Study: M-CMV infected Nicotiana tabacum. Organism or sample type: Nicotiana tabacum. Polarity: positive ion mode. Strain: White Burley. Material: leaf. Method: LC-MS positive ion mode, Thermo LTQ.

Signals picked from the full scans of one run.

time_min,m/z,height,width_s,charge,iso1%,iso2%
4.41,338.2,1.3e4,7,-,-,-
4.42,258.1,2.3e4,3,-,-,-
4.42,505.3,2.2e4,11,-,-,-
4.42,794.6,1.7e4,2,-,-,-
4.43,86.4,5.2e4,7,-,-,-
4.43,88.1,3.4e4,125,-,-,-
4.43,863.5,1.5e4,4,-,-,-
4.43,851.2,2.0e4,4,-,-,-
4.43,873.5,1.7e4,2,1,37,-
4.44,503.3,1.3e4,4,-,-,-
4.44,850.3,1.3e4,5,-,-,-
4.45,829.5,5.6e4,4,1,44,21
4.45,967.3,2.9e4,3,1,36,-
4.45,587.6,2.4e4,3,-,-,-
4.45,395.3,2.4e4,2,-,-,-
4.45,853.5,1.2e4,4,-,-,-
4.45,268.1,3.8e4,2,-,-,-
4.45,324.2,3.7e4,2,-,-,-
4.46,222.0,5.6e4,2,-,-,-
4.46,358.4,5.1e4,2,1,37,-
4.46,226.1,3.9e4,2,-,-,-
4.46,329.4,2.8e4,3,-,-,-
4.46,379.4,2.2e4,2,-,-,-
4.46,251.3,1.9e4,3,-,-,-
4.46,330.3,1.8e4,2,-,-,-
4.46,880.2,1.7e4,7,-,-,-
4.46,446.4,1.6e4,2,-,-,-
4.46,585.5,1.3e4,8,-,-,-
4.46,675.5,1.3e4,6,-,-,-
4.46,284.3,1.2e4,6,-,-,-
4.47,373.4,1.3e4,4,-,-,-
4.48,346.1,3.3e4,3,-,-,-
4.48,536.0,1.9e4,6,-,-,-
4.48,789.7,1.8e4,5,-,-,-
4.48,351.4,1.6e4,4,-,-,-
4.48,428.1,1.6e4,4,-,-,-
4.48,795.8,1.3e4,2,-,-,-
4.49,407.4,4.3e4,3,1,32,-
4.49,389.3,1.7e4,4,-,-,-
4.49,433.2,1.5e4,5,-,-,-
4.49,812.7,1.3e4,12,-,-,-
4.49,603.5,5.4e4,2,1,34,-
4.49,258.2,2.9e4,3,-,-,-
4.49,390.4,2.1e4,6,-,-,-
4.49,638.4,1.9e4,4,1,53,-
4.49,637.4,1.9e4,3,-,-,-
4.49,328.3,1.8e4,6,-,-,-
4.49,125.0,1.6e4,87,-,-,-
4.49,396.4,1.2e4,3,-,-,-
4.50,295.2,3.7e4,5,-,-,-
4.50,94.1,3.5e4,36,-,-,-
4.50,146.1,1.6e4,5,-,-,-
4.50,465.3,1.4e4,6,-,-,-
4.50,368.3,1.2e4,5,-,-,-
4.51,313.3,3.2e4,2,-,-,-
4.51,323.3,3.2e4,2,-,-,-
4.51,360.3,3.0e4,3,-,-,-
4.51,179.3,2.9e4,10,-,-,-
4.51,290.4,2.7e4,3,-,-,-
4.51,314.3,2.1e4,3,-,-,-
4.51,193.1,1.6e4,37,-,-,-
4.51,385.4,1.4e4,3,-,-,-
4.51,353.3,1.3e4,9,-,-,-
4.51,548.5,1.2e4,2,1,52,-
4.51,253.2,1.2e4,6,-,-,-
4.52,325.3,4.6e4,2,1,31,-
4.52,348.3,4.4e4,2,1,23,27
4.52,340.2,2.3e4,2,-,-,-
4.52,252.1,1.6e4,5,-,-,-
4.52,352.3,1.5e4,3,-,-,-
4.52,538.2,1.7e4,20,-,-,-
4.52,106.9,1.7e4,35,-,-,-
4.52,294.3,1.4e4,13,-,-,-
4.52,547.5,1.2e4,8,-,-,-
4.53,524.4,6.0e4,2,1,37,13
4.53,523.4,5.8e4,3,-,-,-
4.53,220.1,3.6e4,3,-,-,-
4.53,393.5,2.9e4,2,-,-,-
4.53,546.4,2.0e4,4,-,-,-
4.53,626.6,1.6e4,3,-,-,-
4.54,522.5,2.5e4,4,-,-,-
4.54,545.5,2.4e4,5,-,-,-
4.54,700.6,2.1e4,3,1,65,-
4.54,859.5,1.5e4,3,-,-,-
4.54,854.1,1.4e4,7,-,-,-
4.54,425.3,4.7e4,2,1,39,-
4.54,230.2,3.1e4,2,-,-,-
4.54,579.5,3.0e4,3,1,58,-
4.54,467.4,2.2e4,5,-,-,-
4.54,419.1,2.1e4,2,-,-,-
4.54,699.6,2.1e4,2,-,-,-
4.54,837.2,1.9e4,3,-,-,-
4.54,539.3,1.9e4,3,-,-,-
4.54,402.3,1.9e4,2,-,-,-
4.54,880.5,1.7e4,3,1,73,-
4.54,733.7,1.6e4,4,-,-,-
4.54,728.4,1.3e4,3,-,-,-
4.54,320.3,1.3e4,5,-,-,-
4.54,836.2,1.2e4,3,-,-,-
4.55,574.2,6.0e4,2,1,32,-
4.55,237.2,2.1e4,2,-,-,-
4.55,357.2,1.5e4,2,-,-,-
4.55,451.1,1.4e4,3,-,-,-
4.55,468.3,1.3e4,5,-,-,-
4.55,685.5,1.3e4,2,-,-,-
4.55,397.4,1.2e4,9,-,-,-
4.56,372.3,3.8e4,2,-,-,-
4.56,823.4,3.4e4,2,-,-,-
4.56,792.5,1.5e4,5,-,-,-
4.57,925.9,5.2e4,2,-,-,-
4.57,479.3,2.2e4,2,1,39,-
4.57,483.0,2.0e4,4,-,-,-
4.57,829.5,2.0e4,4,-,-,-
4.57,880.2,1.8e4,7,-,-,-
4.57,461.4,1.8e4,2,-,-,-
4.57,669.4,1.7e4,3,-,-,-
4.57,507.5,1.6e4,5,-,-,-
4.57,540.3,1.5e4,3,-,-,-
4.57,498.3,1.5e4,3,-,-,-
4.57,588.4,1.4e4,3,-,-,-
4.57,582.9,1.4e4,2,-,-,-
4.57,484.4,1.2e4,5,-,-,-
4.58,377.3,3.4e4,2,-,-,-
4.58,312.4,2.1e4,2,-,-,-
4.58,707.4,1.5e4,4,-,-,-
4.58,663.8,1.4e4,2,-,-,-
4.58,214.2,3.0e4,3,-,-,-
4.58,303.5,2.8e4,4,-,-,-
4.58,289.3,2.7e4,2,-,-,-
4.58,290.3,2.3e4,4,-,-,-
4.58,788.2,2.0e4,3,-,-,-
4.58,241.2,1.9e4,4,-,-,-
4.58,311.4,1.8e4,2,-,-,-
4.58,541.5,1.7e4,3,1,37,-
4.58,623.5,1.6e4,4,-,-,-
4.58,358.2,1.5e4,2,-,-,-
4.58,707.9,1.4e4,5,-,-,-
4.58,687.6,1.3e4,5,1,56,-
4.59,904.1,2.6e4,2,1,43,-
4.59,738.7,2.2e4,2,-,-,-
4.59,684.5,1.3e4,6,-,-,-
4.59,416.3,1.3e4,4,-,-,-
4.59,580.3,1.2e4,6,-,-,-
4.60,288.1,5.0e4,2,-,-,-
4.60,293.3,2.9e4,2,-,-,-
4.61,504.4,3.1e4,2,-,-,-
4.61,827.6,2.6e4,2,1,60,-
4.61,536.2,1.9e4,7,-,-,-
4.61,450.3,1.8e4,2,-,-,-
4.61,850.1,1.3e4,3,-,-,-
4.61,879.5,1.3e4,5,-,-,-
4.61,372.1,6.6e4,2,-,-,-
4.61,440.0,4.8e4,2,1,44,-
4.61,442.3,2.7e4,2,-,-,-
4.61,255.3,2.6e4,3,-,-,-
4.61,371.0,2.5e4,3,-,-,-
4.61,761.4,1.9e4,4,-,-,-
4.61,885.3,1.6e4,4,-,-,-
4.61,835.7,1.5e4,10,-,-,-
4.61,463.5,1.3e4,4,-,-,-
4.61,969.7,1.3e4,3,-,-,-
4.61,834.6,1.2e4,7,-,-,-
4.62,254.2,3.1e4,2,-,-,-
4.62,230.2,2.9e4,3,-,-,-
4.62,267.4,2.4e4,4,-,-,-
4.62,502.9,1.9e4,2,-,-,-
4.62,282.1,1.8e4,2,-,-,-
4.62,903.6,1.3e4,3,-,-,-
4.63,503.8,4.4e4,2,-,-,-
4.63,789.5,2.2e4,10,-,-,-
4.63,224.3,5.8e4,3,-,-,-
4.63,386.2,4.8e4,2,1,32,-
4.63,968.0,4.0e4,2,-,-,-
4.63,815.6,1.7e4,9,-,-,-
4.63,703.8,1.6e4,2,-,-,-
4.63,510.2,1.5e4,2,-,-,-
4.63,512.6,1.5e4,2,-,-,-
4.64,473.3,6.5e4,2,-,-,-
4.64,291.1,1.9e4,3,-,-,-
4.64,518.3,1.7e4,3,-,-,-
4.64,563.3,1.6e4,3,1,31,-
4.64,521.3,1.3e4,3,-,-,-
4.65,388.1,4.3e4,2,-,-,-
4.65,392.2,2.0e4,4,-,-,-
4.65,860.9,1.9e4,4,-,-,-
4.65,273.3,1.5e4,4,-,-,-
4.65,286.5,2.2e4,4,-,-,-
4.65,313.4,1.9e4,4,-,-,-
4.65,325.4,1.6e4,2,-,-,-
4.65,879.8,1.6e4,12,-,-,-
4.66,261.2,4.4e4,2,-,-,-
4.66,296.0,3.2e4,11,-,-,-
4.66,257.1,2.3e4,3,-,-,-
4.66,442.2,2.2e4,2,-,-,-
4.66,320.3,2.0e4,2,-,-,-
4.66,168.1,2.0e4,12,-,-,-
4.66,192.2,1.8e4,3,-,-,-
4.66,114.1,1.7e4,12,-,-,-
4.66,697.5,1.5e4,2,-,-,-
4.66,692.5,1.4e4,3,-,-,-
4.66,215.1,1.4e4,7,-,-,-
4.67,269.3,5.6e4,2,-,-,-
4.67,337.4,5.4e4,2,-,-,-
4.67,316.2,3.4e4,2,-,-,-
4.67,335.3,2.5e4,2,-,-,-
4.67,270.3,2.1e4,2,-,-,-
4.67,653.2,2.0e4,3,1,30,-
4.67,636.2,1.7e4,6,-,-,-
4.67,645.3,1.5e4,4,-,-,-
4.67,538.2,1.5e4,7,-,-,-
4.67,425.4,1.3e4,8,-,-,-
4.67,643.5,1.2e4,3,-,-,-
4.67,443.3,1.2e4,5,-,-,-
4.68,86.3,4.0e4,6,-,-,-
4.68,431.3,2.6e4,2,1,46,-
4.68,147.1,1.7e4,22,-,-,-
4.68,329.3,1.4e4,4,-,-,-
4.68,979.1,2.0e4,4,-,-,-
4.68,902.7,1.2e4,4,-,-,-
4.68,698.7,1.2e4,2,1,67,-
4.69,471.4,4.6e4,2,1,35,-
4.69,788.2,2.3e4,3,-,-,-
4.69,539.3,1.7e4,4,-,-,-
4.69,626.3,1.5e4,2,1,45,-
4.70,363.3,1.9e4,4,-,-,-
4.70,734.4,1.5e4,7,1,40,-
4.71,389.4,6.0e4,3,-,-,-
4.71,857.7,2.8e4,3,-,-,-
4.71,174.1,2.6e4,4,-,-,-
4.71,789.6,2.3e4,4,-,-,-
4.71,157.1,1.7e4,10,-,-,-
4.71,411.4,1.6e4,3,-,-,-
4.71,877.5,1.3e4,4,-,-,-
4.71,474.1,6.0e4,2,1,25,-
4.71,390.5,4.2e4,3,-,-,-
4.71,523.4,3.2e4,5,-,-,-
4.71,236.1,2.8e4,4,-,-,-
4.71,833.8,1.4e4,4,-,-,-
4.71,412.4,1.2e4,5,-,-,-
4.72,669.6,2.5e4,3,-,-,-
4.72,240.1,1.8e4,3,-,-,-
4.72,826.2,1.7e4,2,-,-,-
4.72,103.1,1.6e4,8,-,-,-
4.72,664.1,1.6e4,2,-,-,-
4.72,518.9,1.6e4,5,-,-,-
4.72,107.0,1.6e4,11,-,-,-
4.72,705.7,1.4e4,6,-,-,-
4.73,903.5,3.1e4,3,-,-,-
4.73,239.2,2.3e4,11,-,-,-
4.73,839.4,1.4e4,6,-,-,-
4.74,339.4,4.6e4,2,-,-,-
4.74,476.3,3.8e4,4,-,-,-
4.74,338.3,2.2e4,2,-,-,-
4.74,498.5,1.4e4,4,-,-,-
4.74,545.5,3.3e4,4,-,-,-
4.74,688.4,3.1e4,2,1,57,-
4.74,540.2,2.5e4,5,-,-,-
4.74,317.3,1.8e4,3,-,-,-
4.74,778.9,1.8e4,2,-,-,-
4.74,370.2,1.7e4,5,-,-,-
4.74,843.4,1.5e4,5,-,-,-
4.74,543.6,1.5e4,4,-,-,-
4.74,886.5,1.5e4,5,-,-,-
4.74,505.4,1.3e4,3,-,-,-
4.75,501.5,6.3e4,2,-,-,-
4.75,814.5,1.9e4,9,-,-,-
4.75,921.4,1.6e4,3,-,-,-
4.75,871.7,1.4e4,3,-,-,-
4.75,575.2,1.4e4,2,-,-,-
4.75,565.4,1.3e4,4,-,-,-
4.75,558.5,1.3e4,2,-,-,-
4.75,342.3,1.2e4,7,-,-,-
4.75,666.1,1.2e4,4,-,-,-
4.76,804.7,5.1e4,3,-,-,-
4.76,520.2,1.5e4,6,-,-,-
4.76,849.5,1.5e4,6,-,-,-
4.77,878.1,3.7e4,1,-,-,-
4.77,442.3,2.2e4,4,-,-,-
4.77,845.4,2.1e4,3,-,-,-
4.77,875.8,1.5e4,4,-,-,-
4.77,844.5,1.4e4,5,-,-,-
4.77,666.6,1.8e4,1,1,38,-
4.77,567.5,1.7e4,3,1,53,-
4.77,665.5,1.5e4,13,-,-,-
4.77,418.4,1.2e4,12,-,-,-
4.77,671.4,1.2e4,3,-,-,-
4.77,733.7,1.2e4,2,-,-,-
4.78,479.4,7.0e4,2,1,42,-
4.78,474.2,5.4e4,2,1,27,-
4.78,295.5,3.6e4,10,-,-,-
4.78,263.2,3.4e4,2,1,26,-
4.78,566.5,2.5e4,2,-,-,-
4.78,517.7,1.7e4,3,-,-,-
4.78,569.5,1.4e4,4,1,55,-
4.78,255.2,1.3e4,16,-,-,-
4.78,519.3,1.3e4,6,-,-,-
4.79,686.3,3.6e4,3,-,-,-
4.79,691.6,3.2e4,4,1,51,-
4.79,345.6,3.0e4,2,-,-,-
4.79,904.0,2.1e4,13,-,-,-
4.79,525.5,2.1e4,6,-,-,-
4.80,427.4,4.9e4,2,1,44,-
4.80,529.6,3.1e4,3,-,-,-
4.80,962.8,2.7e4,3,-,-,-
4.80,416.1,2.4e4,2,-,-,-
4.80,588.3,2.2e4,5,1,53,-
4.80,685.7,2.0e4,4,-,-,-
4.80,822.7,1.5e4,7,-,-,-
4.80,472.0,1.3e4,3,-,-,-
4.80,851.3,5.1e4,2,1,48,-
4.80,92.1,2.1e4,21,-,-,-
4.80,761.4,1.8e4,2,-,-,-
4.81,545.5,3.4e4,2,1,45,-
4.81,873.6,3.2e4,2,-,-,-
4.81,834.4,1.9e4,2,1,61,-
4.81,905.5,1.4e4,8,-,-,-
4.81,658.8,1.3e4,2,1,43,-
4.81,539.4,1.2e4,12,-,-,-
4.82,673.9,3.3e4,2,1,50,-
4.82,986.2,3.0e4,5,-,-,-
4.82,321.3,1.9e4,4,-,-,-
4.82,717.5,1.6e4,2,-,-,-
4.82,595.4,1.4e4,4,-,-,-
4.82,886.8,5.5e4,2,-,-,-
4.82,356.2,3.7e4,3,-,-,-
4.82,373.4,3.4e4,2,-,-,-
4.82,293.4,3.2e4,2,-,-,-
4.82,701.4,2.9e4,3,-,-,-
4.82,404.1,2.8e4,2,-,-,-
4.82,673.0,2.8e4,2,-,-,-
4.82,362.5,2.7e4,2,-,-,-
4.82,527.5,2.4e4,5,1,49,-
4.82,385.3,1.8e4,3,-,-,-
4.82,383.3,1.7e4,3,-,-,-
4.82,988.0,1.7e4,5,-,-,-
4.82,681.0,1.6e4,2,-,-,-
4.82,628.8,1.5e4,3,-,-,-
4.82,713.7,1.3e4,4,-,-,-
4.82,322.3,1.2e4,4,-,-,-
4.82,454.3,1.2e4,4,-,-,-
4.83,355.4,2.2e4,3,-,-,-
4.83,979.9,1.7e4,4,-,-,-
4.83,923.5,1.7e4,4,-,-,-
4.83,656.7,1.5e4,3,-,-,-
4.83,367.3,1.5e4,3,-,-,-
4.83,491.2,1.3e4,4,-,-,-
4.84,966.7,4.6e4,2,-,-,-
4.84,788.5,2.8e4,19,-,-,-
4.84,504.4,1.5e4,4,-,-,-
4.84,497.5,1.4e4,2,-,-,-
4.85,272.2,4.1e4,2,1,25,-
4.85,875.8,3.2e4,3,-,-,-
4.85,505.5,2.9e4,3,1,43,-
4.85,496.5,2.3e4,1,-,-,-
4.85,502.4,2.2e4,2,-,-,-
4.85,500.3,2.1e4,2,-,-,-
4.85,669.1,1.5e4,3,-,-,-
4.85,974.2,1.5e4,3,-,-,-
4.85,441.3,1.4e4,6,-,-,-
4.85,145.1,1.3e4,25,-,-,-
4.85,435.4,1.2e4,3,-,-,-
4.85,543.7,1.2e4,5,-,-,-
4.85,456.2,2.6e4,2,-,-,-
4.85,461.5,1.9e4,3,-,-,-
4.85,832.2,1.4e4,6,1,51,-
4.85,341.4,1.2e4,5,-,-,-
4.86,920.7,1.7e4,5,-,-,-
4.86,912.8,1.3e4,5,-,-,-
4.87,588.3,4.2e4,2,-,-,-
4.87,593.5,2.8e4,3,-,-,-
4.87,464.3,2.6e4,3,1,47,-
4.87,342.1,2.4e4,2,-,-,-
4.87,469.5,1.8e4,3,-,-,-
4.87,522.2,1.4e4,4,-,-,-
4.87,290.4,5.7e4,2,-,-,-
4.87,358.2,2.4e4,2,-,-,-
4.87,855.3,2.2e4,4,-,-,-
4.87,363.4,1.9e4,5,1,31,-
4.87,334.4,1.7e4,3,-,-,-
4.87,541.1,1.5e4,2,-,-,-
4.87,521.4,1.4e4,7,-,-,-
4.88,879.7,1.7e4,4,-,-,-
4.88,980.8,1.5e4,3,-,-,-
4.88,459.4,1.5e4,5,-,-,-
4.88,510.3,1.4e4,4,-,-,-
4.88,666.4,1.2e4,13,-,-,-
4.89,250.2,4.7e4,2,-,-,-
4.89,540.2,1.5e4,4,-,-,-
4.89,535.9,1.3e4,5,-,-,-
4.89,436.4,1.2e4,4,-,-,-
4.89,649.5,1.3e4,5,-,-,-
4.90,726.3,3.8e4,2,1,40,-
4.90,916.8,3.3e4,3,-,-,-
4.90,731.6,3.1e4,2,1,43,-
4.90,502.4,1.9e4,5,-,-,-
4.90,884.5,1.8e4,3,-,-,-
4.90,838.5,1.8e4,3,-,-,-
4.90,881.0,1.5e4,6,-,-,-
4.90,441.6,1.5e4,2,-,-,-
4.90,368.2,1.4e4,9,-,-,-
